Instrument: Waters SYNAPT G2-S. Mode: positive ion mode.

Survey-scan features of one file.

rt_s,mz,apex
22,288.103,2.1e2
46,219.048,2.0e3
46,155.082,1.8e3
46,332.095,1.7e3
46,218.987,1.5e3
46,127.051,7.6e2
46,159.077,6.2e2
51,169.061,2.1e3
51,154.050,1.8e3
51,245.150,1.5e3
51,196.061,1.5e3
51,187.109,1.4e3
51,123.056,1.3e3
51,124.040,1.2e3
51,170.081,1.1e3
51,114.092,1.0e3
51,258.980,9.4e2
51,186.077,9.3e2
54,223.939,1.7e3
54,158.093,1.7e3
54,299.933,1.6e3
54,173.056,1.6e3
54,350.932,1.5e3
54,261.989,1.2e3
54,242.982,1.1e3
54,131.951,8.9e2
59,173.962,1.6e3
59,219.967,1.6e3
59,230.983,1.5e3
59,145.967,1.4e3
59,118.064,1.3e3
59,124.051,1.2e3
59,227.102,9.1e2
59,155.951,5.4e2
59,195.931,4.2e2
63,110.036,1.7e3
63,168.981,1.5e3
63,164.987,1.2e3
63,227.139,9.9e2
63,284.075,9.1e2
63,261.145,8.1e2
66,124.992,1.8e3
66,229.032,1.8e3
66,347.034,1.4e3
66,224.054,1.0e3
66,341.029,1.0e3
66,193.931,8.0e2
66,153.911,6.5e2
71,288.122,1.7e3
71,112.051,1.5e3
71,222.074,1.3e3
71,195.112,1.1e3
71,215.972,7.7e2
71,389.045,6.4e2
74,167.082,1.8e3
74,191.941,1.1e3
74,224.066,1.0e3
74,182.997,8.7e2
74,308.086,8.6e2
74,114.972,8.3e2
74,143.002,5.9e2
79,169.048,1.5e3
79,330.118,1.3e3
79,126.972,1.0e3
79,121.077,7.5e2
79,209.939,6.5e2
79,169.907,4.9e2
79,125.987,4.7e2
79,247.884,3.6e2
83,167.032,1.8e3
83,213.088,1.2e3
83,286.921,5.0e2
83,144.993,4.4e2
83,126.092,4.0e2
87,145.051,1.7e3
87,187.058,1.7e3
87,143.035,1.4e3
87,197.961,8.3e2
87,227.053,7.8e2
87,232.986,6.4e2
87,155.003,6.0e2
87,309.083,5.3e2
87,154.967,4.7e2
87,222.959,4.2e2
91,112.076,1.1e3
91,158.961,7.4e2
91,273.093,7.1e2
91,301.075,7.0e2
91,159.957,6.1e2
94,268.910,2.0e3
94,250.958,1.9e3
94,232.064,1.9e3
94,196.134,1.8e3
94,151.923,1.5e3
94,169.061,1.4e3
94,245.894,1.2e3
94,208.944,1.1e3
94,112.957,1.1e3
94,218.928,9.9e2
94,100.958,9.7e2
94,209.928,9.5e2
94,192.948,9.4e2
94,181.933,8.5e2
94,250.900,5.5e2
94,141.983,5.2e2
94,179.918,4.9e2
99,108.045,1.5e3
99,236.939,8.2e2
99,158.081,5.9e2
103,413.265,1.2e3
107,237.088,2.0e3
107,357.077,1.8e3
111,149.072,1.9e3
111,415.121,1.8e3
111,233.092,1.7e3
116,268.116,2.0e3
116,134.097,1.9e3
116,162.092,1.7e3
116,215.090,1.3e3
116,322.134,1.2e3
119,240.087,2.1e3
119,199.095,2.0e3
119,216.103,1.9e3
119,182.118,1.9e3
119,148.077,1.9e3
119,417.136,1.8e3
119,342.119,1.8e3
119,436.124,1.8e3
119,410.108,1.6e3
119,294.134,1.5e3
123,328.103,1.9e3
123,452.154,1.8e3
123,420.128,1.6e3
123,278.139,1.5e3
123,260.129,1.5e3
128,280.118,2.0e3
128,135.081,2.0e3
128,121.065,1.9e3
128,288.124,1.8e3
128,105.071,1.7e3
128,133.065,1.7e3
128,353.156,1.6e3
128,394.149,1.4e3
128,398.144,1.3e3
131,233.080,1.8e3
131,255.121,1.7e3
131,243.082,1.7e3
131,277.070,1.6e3
131,277.107,1.5e3
131,453.136,1.3e3
136,273.075,1.9e3
136,251.127,1.8e3
136,121.102,1.5e3
145,247.096,2.0e3
145,328.119,1.9e3
145,365.120,1.8e3
145,449.105,1.8e3
145,203.070,1.7e3
145,182.058,1.6e3
145,275.091,1.5e3
145,443.152,1.3e3
148,235.097,2.0e3
148,283.152,1.5e3
148,477.138,9.3e2
152,465.173,1.3e3
157,131.086,2.0e3
157,187.110,1.8e3
157,306.097,1.7e3
157,331.137,1.5e3
157,141.019,1.4e3
157,231.102,1.3e3
157,259.096,1.2e3
157,453.172,1.1e3
157,253.142,1.1e3
157,399.164,1.1e3
160,433.111,2.0e3
160,195.101,1.3e3
165,201.956,1.5e3
165,471.219,1.5e3
165,163.113,1.2e3
165,173.096,1.1e3
165,137.097,9.7e2
165,291.084,9.5e2
165,183.102,7.1e2
169,396.169,2.1e3
169,417.115,1.4e3
169,250.112,1.3e3
169,343.137,1.2e3
169,237.110,1.1e3
169,389.120,8.5e2
173,239.127,1.1e3
177,287.092,1.2e3
177,269.079,7.2e2
181,231.114,1.0e3
181,419.133,1.0e3
181,451.160,7.6e2
181,235.132,6.5e2
181,337.163,5.8e2
185,355.136,1.4e3
185,269.102,8.6e2
